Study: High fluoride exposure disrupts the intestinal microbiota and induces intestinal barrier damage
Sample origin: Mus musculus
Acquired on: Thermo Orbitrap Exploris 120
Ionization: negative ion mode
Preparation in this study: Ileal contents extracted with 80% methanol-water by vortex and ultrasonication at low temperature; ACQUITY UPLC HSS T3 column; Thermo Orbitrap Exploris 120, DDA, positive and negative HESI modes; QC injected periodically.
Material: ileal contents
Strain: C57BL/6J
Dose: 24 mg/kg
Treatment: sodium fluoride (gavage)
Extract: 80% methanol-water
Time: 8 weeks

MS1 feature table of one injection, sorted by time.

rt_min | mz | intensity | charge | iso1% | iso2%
5.22 | 485.291 | 1.7e6 | 1 | 33 | -
5.22 | 731.273 | 1.1e6 | 1 | 50 | 24
5.22 | 499.309 | 9.5e5 | 1 | 36 | -
5.22 | 565.301 | 5.2e5 | - | - | -
5.22 | 70.150 | 4.7e5 | - | - | -
5.22 | 321.206 | 4.2e5 | - | - | -
5.22 | 384.274 | 1.8e6 | 1 | 25 | -
5.22 | 505.316 | 5.0e5 | - | - | -
5.22 | 917.473 | 5.5e5 | 1 | 60 | -
5.22 | 374.246 | 4.5e5 | - | - | -
5.23 | 619.348 | 2.4e6 | 1 | 33 | -
5.23 | 409.343 | 9.7e5 | 1 | 29 | -
5.23 | 335.222 | 9.1e5 | 1 | 23 | -
5.23 | 491.754 | 6.0e5 | 2 | 55 | -
5.23 | 637.394 | 4.5e5 | - | - | -
5.23 | 374.290 | 4.5e5 | - | - | -
5.23 | 283.191 | 4.4e5 | - | - | -
5.23 | 439.179 | 2.5e6 | 1 | 28 | -
5.23 | 653.389 | 1.3e6 | 1 | 45 | 12
5.23 | 489.194 | 6.2e5 | 1 | 44 | -
5.24 | 536.337 | 8.6e5 | - | - | -
5.24 | 779.546 | 8.3e5 | 1 | 49 | 22
5.24 | 714.258 | 5.1e5 | 1 | 45 | -
5.24 | 402.143 | 4.3e5 | - | - | -
5.24 | 91.003 | 3.6e6 | - | - | -
5.24 | 115.920 | 3.6e6 | - | - | -
5.24 | 239.128 | 1.4e6 | 1 | 14 | -
5.24 | 595.384 | 5.9e5 | - | - | -
5.24 | 632.301 | 5.4e5 | 1 | 35 | 32
5.25 | 417.195 | 5.3e5 | - | - | -
5.25 | 349.214 | 1.5e6 | 1 | 22 | 32
5.25 | 645.363 | 1.0e6 | 1 | 44 | -
5.25 | 562.314 | 8.3e5 | 1 | 34 | -
5.25 | 353.232 | 6.5e5 | 1 | 30 | -
5.25 | 352.248 | 4.8e5 | - | - | -
5.26 | 115.920 | 3.5e6 | - | - | -
5.26 | 487.306 | 6.4e5 | 1 | 32 | -
5.26 | 555.282 | 5.4e5 | 1 | 57 | 24
5.27 | 361.222 | 1.4e6 | 1 | 21 | -
5.27 | 307.191 | 7.1e5 | - | - | -
5.27 | 473.326 | 5.7e5 | 1 | 31 | 47
5.27 | 531.331 | 6.1e5 | 1 | 32 | -
5.27 | 485.326 | 5.2e5 | 1 | 28 | -
5.27 | 621.400 | 4.5e5 | 1 | 55 | -
5.28 | 293.179 | 2.2e6 | 1 | 17 | 5
5.28 | 538.319 | 2.1e6 | - | - | -
5.28 | 469.295 | 1.2e6 | 1 | 32 | -
5.28 | 639.374 | 6.2e5 | 1 | 37 | -
5.28 | 497.295 | 5.7e5 | - | - | -
5.28 | 194.082 | 2.0e6 | 1 | 13 | -
5.28 | 663.338 | 9.7e5 | 1 | 58 | 14
5.28 | 357.227 | 5.2e5 | - | - | -
5.29 | 91.004 | 3.5e6 | - | - | -
5.29 | 502.353 | 8.5e5 | 1 | 28 | -
5.29 | 723.379 | 4.5e5 | 1 | 39 | -
5.29 | 117.928 | 3.3e6 | - | - | -
5.29 | 483.312 | 3.2e6 | 1 | 32 | -
5.29 | 333.206 | 2.8e6 | 1 | 24 | -
5.29 | 529.316 | 1.7e6 | 1 | 33 | -
5.29 | 354.264 | 6.7e5 | 1 | 21 | -
5.29 | 561.306 | 6.5e5 | - | - | -
5.29 | 540.299 | 5.2e5 | - | - | -
5.30 | 583.348 | 6.6e5 | 1 | 41 | -
5.30 | 485.290 | 4.3e5 | - | - | -
5.30 | 536.337 | 1.3e6 | 1 | 48 | -
5.31 | 382.259 | 1.1e6 | 1 | 26 | -
5.31 | 645.327 | 5.9e5 | 1 | 46 | -
5.31 | 410.176 | 5.5e5 | 1 | 30 | -
5.31 | 739.335 | 5.2e5 | 1 | 53 | -
5.31 | 553.301 | 1.0e6 | 1 | 37 | -
5.32 | 345.210 | 1.0e6 | 1 | 26 | -
5.32 | 537.307 | 9.2e5 | - | - | -
5.32 | 560.231 | 1.0e6 | 1 | 44 | -
5.32 | 619.384 | 4.3e5 | 1 | 42 | -
5.33 | 91.004 | 3.9e6 | - | - | -
5.33 | 385.258 | 1.2e6 | 1 | 26 | -
5.33 | 300.123 | 1.1e6 | 1 | 21 | -
5.34 | 649.358 | 1.2e6 | 1 | 46 | -
5.34 | 607.348 | 1.1e6 | - | - | -
5.34 | 436.277 | 7.8e5 | - | - | -
5.34 | 316.191 | 5.2e5 | - | - | -
5.34 | 389.269 | 1.8e6 | - | - | -
5.34 | 623.452 | 8.6e5 | 1 | 42 | -
5.34 | 361.238 | 6.6e5 | 1 | 29 | -
5.34 | 663.338 | 6.4e5 | - | - | -
5.34 | 350.233 | 4.5e5 | - | - | -
5.34 | 374.217 | 4.2e5 | - | - | -
5.35 | 117.928 | 3.3e6 | - | - | -
5.35 | 411.147 | 3.1e6 | 1 | 25 | 10
5.35 | 430.121 | 1.2e6 | 1 | 28 | 32
5.35 | 472.063 | 1.1e6 | 1 | 20 | 93
5.35 | 379.209 | 8.8e5 | 1 | 25 | -
5.35 | 459.152 | 8.0e5 | 1 | 24 | -
5.35 | 723.380 | 1.5e6 | 1 | 37 | 17
5.35 | 411.238 | 9.9e5 | 1 | 17 | -
5.35 | 617.333 | 7.1e5 | 1 | 42 | -
5.35 | 777.533 | 6.4e5 | - | - | -
5.35 | 383.327 | 4.7e5 | - | - | -
5.36 | 307.191 | 7.3e5 | 1 | 24 | -
5.36 | 471.311 | 1.3e6 | 1 | 29 | -
